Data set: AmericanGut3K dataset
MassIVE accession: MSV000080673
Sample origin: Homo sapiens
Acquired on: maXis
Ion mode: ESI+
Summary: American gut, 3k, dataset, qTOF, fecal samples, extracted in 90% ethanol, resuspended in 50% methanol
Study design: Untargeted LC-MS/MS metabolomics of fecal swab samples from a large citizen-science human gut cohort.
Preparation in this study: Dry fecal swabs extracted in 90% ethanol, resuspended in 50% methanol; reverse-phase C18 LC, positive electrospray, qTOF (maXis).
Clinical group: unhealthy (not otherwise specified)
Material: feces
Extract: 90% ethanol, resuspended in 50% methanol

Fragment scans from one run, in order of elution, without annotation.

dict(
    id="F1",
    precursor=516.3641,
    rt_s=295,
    mz=[89.0599,133.0862,171.1387,172.1422,497.3325,514.3589],
    rel=[4,4,100,11,17,22]
)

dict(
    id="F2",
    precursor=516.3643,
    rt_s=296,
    mz=[89.0601,133.0865,171.1387,172.1419,497.3323,514.3591],
    rel=[4,4,100,11,18,22]
)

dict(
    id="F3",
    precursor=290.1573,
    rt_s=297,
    mz=[161.0642,171.1388,174.0737,196.0876,207.0532,227.1053,233.0653,251.0830,277.0982,290.1569],
    rel=[8,23,12,6,12,8,5,7,7,100]
)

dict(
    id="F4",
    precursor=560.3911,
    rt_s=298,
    mz=[89.0600,133.0866,171.1387,172.1422,541.3586,542.3626,558.3856],
    rel=[5,6,100,11,23,6,51]
)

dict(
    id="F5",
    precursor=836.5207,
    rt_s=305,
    mz=[103.0394,133.0849,159.1237,171.1388,172.1397,177.1093,309.2812,310.2830,759.5634,836.5203],
    rel=[6,13,5,100,6,8,5,5,5,65]
)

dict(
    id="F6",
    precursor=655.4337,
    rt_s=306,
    mz=[147.1197,161.1331,325.2535,326.2550,353.2507,371.2582,372.2639,389.2692,390.2679,655.4326],
    rel=[9,7,39,13,22,100,28,55,13,15]
)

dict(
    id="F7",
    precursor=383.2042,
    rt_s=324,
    mz=[125.1017,137.1397,177.1140,263.1666,267.1295,318.3486,319.1672,323.1964,381.2124,383.2041],
    rel=[6,7,12,16,7,6,7,9,12,100]
)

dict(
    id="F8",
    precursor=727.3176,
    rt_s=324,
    mz=[133.0858,177.1119,221.1378,225.1648,269.2105,323.2618,667.3013,724.4780,725.3389,727.3178],
    rel=[12,13,12,41,20,24,25,13,37,100]
)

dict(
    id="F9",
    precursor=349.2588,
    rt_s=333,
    mz=[81.0699,95.0855,151.1489,199.1703,200.1735,211.1722,271.1900],
    rel=[4,9,12,100,10,6,8]
)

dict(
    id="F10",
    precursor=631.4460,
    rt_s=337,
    mz=[89.0597,133.0863,199.1701,200.1736,613.4163,614.4185,631.4462],
    rel=[5,5,100,11,17,5,22]
)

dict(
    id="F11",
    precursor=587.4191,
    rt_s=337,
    mz=[133.0865,199.1700,200.1737,569.3899,570.3935,587.4202],
    rel=[4,100,12,12,4,11]
)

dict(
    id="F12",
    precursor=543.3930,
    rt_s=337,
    mz=[89.0601,133.0861,199.1700,200.1734,525.3641,543.3939],
    rel=[5,4,100,13,15,7]
)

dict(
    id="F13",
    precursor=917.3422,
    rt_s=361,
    mz=[149.0247,159.1154,193.0489,385.0918,423.2903,577.1338,578.1357,579.1440,789.9859,857.4076],
    rel=[11,5,8,7,4,100,36,5,5,7]
)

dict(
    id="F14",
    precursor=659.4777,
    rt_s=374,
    mz=[89.0598,133.0864,227.2016,228.2050,641.4483,659.4780],
    rel=[5,6,100,15,9,14]
)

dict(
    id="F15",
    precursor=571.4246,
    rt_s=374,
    mz=[89.0602,133.0860,227.2016,228.2050,553.3959,571.4252],
    rel=[4,5,100,15,12,8]
)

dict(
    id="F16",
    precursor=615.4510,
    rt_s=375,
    mz=[89.0598,133.0863,227.2014,228.2048,597.4214,598.4238,615.4507],
    rel=[4,6,100,15,16,5,17]
)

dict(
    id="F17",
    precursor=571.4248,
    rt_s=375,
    mz=[89.0598,133.0862,227.2015,228.2048,553.3957,571.4247],
    rel=[4,4,100,15,13,8]
)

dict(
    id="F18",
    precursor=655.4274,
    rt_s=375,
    mz=[89.0599,133.0864,227.2016,228.2050,641.4483],
    rel=[5,4,100,11,7]
)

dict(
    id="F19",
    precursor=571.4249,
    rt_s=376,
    mz=[133.0862,227.2016,228.2050,553.3951,554.3981,571.4254],
    rel=[4,100,16,19,6,11]
)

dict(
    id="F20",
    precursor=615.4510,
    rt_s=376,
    mz=[89.0599,133.0861,227.2016,228.2050,597.4220,615.4524],
    rel=[4,5,100,16,11,12]
)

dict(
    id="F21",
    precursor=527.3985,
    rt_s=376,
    mz=[227.2016,228.2050,509.3690,527.3984],
    rel=[100,15,13,5]
)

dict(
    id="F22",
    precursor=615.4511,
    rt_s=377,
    mz=[89.0600,133.0861,227.2015,228.2048,597.4211,598.4244,615.4512],
    rel=[5,5,100,16,11,4,12]
)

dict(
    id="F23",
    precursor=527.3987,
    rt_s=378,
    mz=[227.2015,228.2047,509.3689,510.3723,527.3976],
    rel=[100,16,14,4,5]
)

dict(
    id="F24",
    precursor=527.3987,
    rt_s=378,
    mz=[227.2014,228.2047,509.3687,510.3722,527.3983],
    rel=[100,15,14,5,5]
)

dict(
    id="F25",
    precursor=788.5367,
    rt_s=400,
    mz=[87.0440,133.0857,177.1143,227.2017,228.2060,309.2554,429.3016,729.4040,785.4999,788.5378],
    rel=[24,8,5,100,13,6,7,10,10,53]
)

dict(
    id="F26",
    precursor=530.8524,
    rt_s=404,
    mz=[89.0600,133.0869,177.1138,255.2324,256.2368,522.3429,529.3351,530.8540],
    rel=[12,11,5,100,14,8,7,7]
)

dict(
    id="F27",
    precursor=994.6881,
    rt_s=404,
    mz=[89.0601,133.0869,177.1123,255.2328,256.2353,991.5817,994.6879],
    rel=[11,14,7,100,16,5,48]
)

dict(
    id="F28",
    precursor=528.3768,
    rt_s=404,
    mz=[89.0603,133.0871,221.1351,255.2325,256.2346,522.3421,528.3731],
    rel=[14,10,4,100,12,4,5]
)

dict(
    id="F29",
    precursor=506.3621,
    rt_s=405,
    mz=[89.0601,133.0869,255.2328,256.2354],
    rel=[10,10,100,16]
)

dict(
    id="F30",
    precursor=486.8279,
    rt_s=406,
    mz=[89.0608,133.0860,177.1110,255.2328,256.2374,485.3091],
    rel=[9,7,5,100,19,5]
)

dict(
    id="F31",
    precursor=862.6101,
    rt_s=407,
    mz=[89.0601,133.0864,255.2330,256.2361,845.5836,862.6100],
    rel=[5,8,100,17,6,90]
)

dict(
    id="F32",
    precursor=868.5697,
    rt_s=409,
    mz=[133.0871,255.2326,256.2367,257.2376,639.3552,864.6152,865.6184,868.5691],
    rel=[1,12,9,3,3,9,4,100]
)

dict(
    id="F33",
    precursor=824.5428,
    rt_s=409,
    mz=[133.0867,255.2332,256.2363,257.2383,595.3327,820.5899,821.5964,824.5430],
    rel=[1,9,8,3,2,6,2,100]
)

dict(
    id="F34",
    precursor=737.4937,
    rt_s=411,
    mz=[735.4875,737.4938],
    rel=[100,10]
)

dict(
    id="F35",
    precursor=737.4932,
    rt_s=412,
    mz=[735.4867,737.4932],
    rel=[100,10]
)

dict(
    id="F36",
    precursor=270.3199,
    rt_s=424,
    mz=[85.1014,111.0771,125.0440,169.1074,211.2073,227.2317,253.1051,253.2460,268.2629],
    rel=[77,56,74,49,47,65,44,100,100]
)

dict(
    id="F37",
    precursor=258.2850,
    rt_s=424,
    mz=[81.0672,97.9416,107.0921,138.0942,191.1022,252.9299,256.2638,258.2826],
    rel=[13,16,21,14,21,19,85,100]
)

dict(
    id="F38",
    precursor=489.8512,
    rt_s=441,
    mz=[89.0599,133.0851,177.1142,239.2372,283.2638,284.2674,488.3052],
    rel=[8,12,5,5,100,19,5]
)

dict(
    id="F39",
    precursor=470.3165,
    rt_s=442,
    mz=[89.0594,95.0853,133.0869,166.0903,177.1136,239.2388,283.2189,283.2645,284.2671,470.3205],
    rel=[11,5,9,5,5,6,6,100,24,5]
)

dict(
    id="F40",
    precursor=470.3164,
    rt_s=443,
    mz=[83.0876,89.0595,95.0853,109.1024,133.0855,177.1120,239.2345,283.2636,284.2661,470.3210],
    rel=[4,6,5,4,6,7,8,100,17,6]
)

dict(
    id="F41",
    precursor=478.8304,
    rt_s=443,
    mz=[89.0601,95.0870,133.0871,177.1134,239.2375,283.2641,284.2661],
    rel=[14,4,12,11,4,100,28]
)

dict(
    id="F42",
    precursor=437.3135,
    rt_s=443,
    mz=[85.1010,89.0606,98.9843,133.0856,155.1031,177.1107,283.2643,284.2662,285.2708,377.2631],
    rel=[4,28,17,16,4,15,100,23,5,6]
)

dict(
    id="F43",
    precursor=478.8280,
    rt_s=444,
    mz=[89.0594,133.0854,177.1060,199.1705,232.1332,239.2356,254.1508,255.2375,283.2637,284.2690],
    rel=[16,15,6,8,6,6,5,5,100,16]
)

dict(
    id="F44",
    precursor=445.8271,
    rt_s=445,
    mz=[89.0609,110.1082,133.0854,177.1136,207.1296,239.2398,283.2641,284.2696,285.2699,444.2752],
    rel=[19,5,11,12,5,9,100,21,7,5]
)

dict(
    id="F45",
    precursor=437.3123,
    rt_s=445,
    mz=[89.0604,98.9852,131.0733,133.0855,177.1161,191.1112,239.2356,283.2642,284.2655,434.7741],
    rel=[19,14,5,25,15,5,7,100,7,10]
)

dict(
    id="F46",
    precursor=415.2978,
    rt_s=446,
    mz=[81.0718,89.0581,123.1142,133.0853,177.1095,235.2421,239.2390,283.2647,284.2762,412.7633],
    rel=[9,19,12,16,7,7,13,100,9,10]
)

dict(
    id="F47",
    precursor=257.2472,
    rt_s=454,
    mz=[88.0738,89.0565,90.0675,95.0870,97.0655,103.0723,111.1221,125.0947,144.1062,257.2494],
    rel=[7,10,9,13,15,9,8,7,9,100]
)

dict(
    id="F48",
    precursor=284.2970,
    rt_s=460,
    mz=[85.1033,95.0845,116.1055,163.1510,167.1447,172.1709,213.1854,265.2551,272.3112,284.2958],
    rel=[3,4,3,2,2,3,2,3,2,100]
)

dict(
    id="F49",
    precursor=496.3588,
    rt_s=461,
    mz=[89.0574,133.0861,155.0979,283.2310,283.2634,284.2691,477.3752],
    rel=[6,7,4,5,100,19,8]
)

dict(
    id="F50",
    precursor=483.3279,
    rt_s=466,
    mz=[481.3507,483.3339],
    rel=[100,18]
)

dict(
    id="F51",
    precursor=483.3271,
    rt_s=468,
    mz=[85.1021,481.3511,483.3284],
    rel=[4,100,34]
)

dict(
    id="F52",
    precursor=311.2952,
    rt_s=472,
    mz=[80.0561,95.0886,133.0871,151.1009,163.1429,218.9016,270.2526,270.2792,277.9922,311.2964],
    rel=[6,12,5,4,5,4,5,8,7,100]
)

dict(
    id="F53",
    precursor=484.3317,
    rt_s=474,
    mz=[85.1029,133.0831,144.0768,227.2002,311.2947,312.2961,340.2131,341.2180,481.3480,482.3571],
    rel=[6,15,7,14,100,27,7,7,10,9]
)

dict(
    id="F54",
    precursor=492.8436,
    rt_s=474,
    mz=[89.0607,133.0862,177.1125,267.2662,297.2855,311.2958,312.2995],
    rel=[14,20,8,5,6,100,15]
)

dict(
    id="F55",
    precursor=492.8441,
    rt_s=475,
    mz=[89.0590,133.0856,177.1138,311.2956,312.2984],
    rel=[20,21,7,100,19]
)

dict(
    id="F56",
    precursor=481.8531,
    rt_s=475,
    mz=[85.1033,89.0585,133.0873,166.0907,267.2741,311.2965,312.2996,463.4031,464.4037,479.2933],
    rel=[5,10,17,5,6,100,15,10,5,5]
)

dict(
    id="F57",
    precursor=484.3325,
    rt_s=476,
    mz=[89.0598,97.1020,133.0868,177.1136,188.1058,267.2690,311.2960,312.2986],
    rel=[15,4,6,5,4,6,100,25]
)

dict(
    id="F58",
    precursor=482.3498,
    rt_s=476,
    mz=[89.0601,133.0845,177.1136,267.2711,311.2941,312.3002,463.4050],
    rel=[8,8,5,8,100,17,9]
)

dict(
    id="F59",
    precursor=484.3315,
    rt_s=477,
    mz=[89.0601,133.0867,221.1412,240.1479,267.2710,311.2960,312.2982],
    rel=[10,11,4,5,10,100,28]
)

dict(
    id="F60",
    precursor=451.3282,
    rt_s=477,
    mz=[89.0598,133.0870,134.0876,171.1392,177.1117,227.2037,267.2693,311.2957,312.2971],
    rel=[27,32,4,7,18,6,4,100,27]
)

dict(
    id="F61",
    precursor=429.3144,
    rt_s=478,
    mz=[89.0603,97.1028,133.0855,177.1116,267.2664,311.2615,311.2961,312.2961,332.7399,353.2268],
    rel=[23,4,19,15,12,12,100,15,5,5]
)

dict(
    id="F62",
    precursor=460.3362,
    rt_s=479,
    mz=[89.0619,98.9836,121.0138,169.2009,227.2021,283.2637,284.2678,311.2956,312.2949,383.3243],
    rel=[12,10,9,7,10,75,18,100,20,11]
)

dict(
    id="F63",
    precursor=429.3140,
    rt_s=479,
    mz=[81.0724,89.0608,131.0725,133.0855,171.1395,177.1134,221.1413,267.2644,311.2948,312.2997],
    rel=[7,43,8,34,9,14,7,13,100,19]
)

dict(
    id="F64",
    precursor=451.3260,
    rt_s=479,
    mz=[89.0612,98.9834,133.0867,177.1091,183.1774,227.2095,265.1754,311.2972,312.2976,448.2884],
    rel=[21,7,35,7,7,8,6,100,19,8]
)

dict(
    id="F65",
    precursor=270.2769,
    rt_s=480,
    mz=[85.1025,270.2808],
    rel=[4,100]
)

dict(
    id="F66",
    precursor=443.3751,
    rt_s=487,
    mz=[123.1113,151.1331,167.0705,221.1389,279.2834,311.2974,312.2356,312.3026,385.3036,387.8189],
    rel=[9,7,10,14,8,100,7,17,7,12]
)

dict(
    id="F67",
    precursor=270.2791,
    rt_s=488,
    mz=[84.0767,99.1189,139.9038,191.1871,225.0989,235.1989,238.2596,252.2581,270.2812],
    rel=[3,3,2,2,2,2,3,2,100]
)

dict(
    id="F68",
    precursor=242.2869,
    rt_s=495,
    mz=[85.0640,85.1021,109.0994,116.1070,223.2065,225.9044,242.2849],
    rel=[3,8,4,5,5,4,100]
)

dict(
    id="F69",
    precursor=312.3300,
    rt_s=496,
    mz=[85.0981,131.0844,142.1583,173.1295,175.1457,188.1526,199.1507,224.1077,269.2902,312.3281],
    rel=[7,8,6,5,13,7,9,5,6,100]
)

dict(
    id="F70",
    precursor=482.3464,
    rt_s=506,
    mz=[87.0435,98.9839,123.0795,155.0094,169.0978,209.2255,228.2119,311.2985,464.3064,480.5492],
    rel=[43,48,51,39,57,36,36,43,82,100]
)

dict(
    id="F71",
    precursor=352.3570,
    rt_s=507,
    mz=[83.0752,100.0796,144.1105,179.0876,195.0823,197.1303,240.1827,310.3536,350.1891,352.3604],
    rel=[18,11,5,6,9,5,6,12,8,100]
)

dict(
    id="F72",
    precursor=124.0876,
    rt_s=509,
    mz=[124.0407,124.0855],
    rel=[22,100]
)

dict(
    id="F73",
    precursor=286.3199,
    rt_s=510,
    mz=[83.0859,266.2900,284.2960],
    rel=[5,6,100]
)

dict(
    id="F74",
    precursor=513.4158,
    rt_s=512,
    mz=[511.3617,513.4145],
    rel=[76,100]
)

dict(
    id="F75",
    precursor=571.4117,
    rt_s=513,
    mz=[81.0305,115.1116,117.0910,173.1533,185.1360,214.1575,231.1947,427.3051,569.4026,571.4147],
    rel=[4,11,8,22,5,12,5,4,100,14]
)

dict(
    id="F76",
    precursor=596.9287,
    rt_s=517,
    mz=[87.0457,133.0876,227.2015,228.2080,233.1765,310.3159,311.2911,469.2750,593.5923,595.3782],
    rel=[7,11,100,14,7,10,16,5,5,14]
)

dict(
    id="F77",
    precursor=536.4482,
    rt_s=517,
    mz=[103.0701,151.0991,156.1878,198.9154,282.2779,311.2944,312.2936,519.5709,520.1769,536.4498],
    rel=[9,12,11,9,52,100,31,10,10,33]
)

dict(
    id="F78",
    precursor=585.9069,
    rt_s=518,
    mz=[89.0584,133.0834,227.2011,228.2033,255.2284,265.1613,345.3543,582.4053,582.9105,583.4093],
    rel=[5,5,100,8,5,4,6,8,8,5]
)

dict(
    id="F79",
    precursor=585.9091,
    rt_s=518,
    mz=[89.0599,199.1695,227.2016,228.2072,255.2354,465.4007,583.4266,583.9124,583.9403,585.9045],
    rel=[6,6,100,10,6,9,17,6,10,12]
)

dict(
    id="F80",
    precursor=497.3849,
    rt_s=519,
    mz=[87.0494,97.1036,98.9824,312.2951,313.3074,389.3458,475.3996,494.5647,495.5734,497.3825],
    rel=[7,8,18,4,5,5,5,26,21,100]
)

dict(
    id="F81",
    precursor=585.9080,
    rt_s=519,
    mz=[89.0577,199.1699,227.2008,228.2039,255.2314,405.3783,583.4523,583.9362,585.9078],
    rel=[5,6,100,10,8,5,7,5,36]
)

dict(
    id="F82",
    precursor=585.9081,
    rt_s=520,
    mz=[89.0609,135.1163,199.1656,227.2013,228.2081,255.2298,345.3540,558.0189,583.9159,585.9092],
    rel=[7,5,8,100,13,10,7,9,5,34]
)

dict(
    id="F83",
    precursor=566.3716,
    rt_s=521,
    mz=[175.1313,183.1725,199.1686,227.2021,228.2055,282.2786,310.3134,563.8943,564.3956,566.3751],
    rel=[5,7,12,75,10,9,10,14,11,100]
)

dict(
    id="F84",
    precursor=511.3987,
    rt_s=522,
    mz=[89.0580,117.0920,227.1944,255.2105,256.2656,466.4956,508.5495,508.7813,509.5542,511.3998],
    rel=[2,3,2,2,2,2,17,2,8,100]
)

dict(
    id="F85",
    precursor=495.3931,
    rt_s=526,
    mz=[98.9840,116.9934,227.1984,267.1692,283.1784,435.3541,435.3775,436.3394,436.3604,457.3373],
    rel=[100,5,9,27,6,9,14,5,7,5]
)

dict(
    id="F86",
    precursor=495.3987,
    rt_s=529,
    mz=[98.9843,116.9935,227.2002,267.1747,268.1761,285.1878,328.1569,435.3614,436.3714,457.3413],
    rel=[100,7,4,24,5,4,4,25,5,5]
)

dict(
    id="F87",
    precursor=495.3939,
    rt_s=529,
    mz=[98.9841,116.9939,267.1776,435.3585,436.3633,437.3678,457.3459],
    rel=[100,12,25,26,5,7,8]
)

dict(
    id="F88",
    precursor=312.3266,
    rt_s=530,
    mz=[83.0854,88.0766,265.0439,308.9346,310.3206,312.3292],
    rel=[6,7,5,6,9,100]
)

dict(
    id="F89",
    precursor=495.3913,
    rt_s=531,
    mz=[98.9843,116.9946,267.1702,435.3557],
    rel=[100,7,12,14]
)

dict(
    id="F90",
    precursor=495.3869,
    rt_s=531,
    mz=[89.0602,98.9846,116.9930,163.1749,169.1958,227.1964,267.1755,285.2602,435.3574,436.3644],
    rel=[5,100,6,4,5,5,18,5,26,14]
)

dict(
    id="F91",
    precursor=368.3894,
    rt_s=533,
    mz=[119.0814,138.0542,257.2709,306.2112,333.2958,355.0811,366.3045,368.3918],
    rel=[6,6,6,4,7,11,6,100]
)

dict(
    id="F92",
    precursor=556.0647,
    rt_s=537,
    mz=[124.0874,175.1319,203.1294,215.1471,227.2027,312.2897,313.2936,327.2043,367.3601,554.5535],
    rel=[27,24,11,18,24,100,21,12,16,27]
)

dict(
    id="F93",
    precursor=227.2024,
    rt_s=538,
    mz=[83.0879,86.0972,184.1689,227.1984],
    rel=[7,4,6,100]
)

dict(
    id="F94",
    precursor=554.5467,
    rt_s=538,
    mz=[117.0906,175.1304,215.1402,227.2054,233.1706,262.1964,312.2912,313.2934,316.3320,436.3327],
    rel=[59,28,21,100,18,17,38,26,16,16]
)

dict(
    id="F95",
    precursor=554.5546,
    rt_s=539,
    mz=[117.0928,175.1353,215.1438,227.1998,233.1778,312.2910,313.2865,373.3770,536.5309,554.5613],
    rel=[38,36,21,29,23,100,21,23,23,78]
)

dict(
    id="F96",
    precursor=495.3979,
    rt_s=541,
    mz=[98.9839,267.1717,269.1757,285.1897,410.0169,435.3626,436.3623,457.3363,493.5510],
    rel=[100,15,4,4,5,31,19,4,7]
)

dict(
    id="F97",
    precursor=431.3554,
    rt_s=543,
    mz=[98.9844,116.9960,431.3535],
    rel=[100,10,12]
)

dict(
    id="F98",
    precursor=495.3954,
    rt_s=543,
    mz=[98.9844,116.9971,267.1741,435.3609,436.3583,457.3434],
    rel=[100,4,22,23,5,6]
)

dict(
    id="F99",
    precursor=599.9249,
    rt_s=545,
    mz=[89.0591,133.0893,199.1717,200.1233,227.2007,228.2110,255.2332,256.2343,597.4655,599.9285],
    rel=[13,13,14,18,83,12,100,30,13,33]
)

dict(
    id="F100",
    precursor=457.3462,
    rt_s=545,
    mz=[120.9632,159.1140,189.1393,283.2673,353.2493,412.2810,441.3261,455.3231],
    rel=[47,47,58,100,78,64,89,64]
)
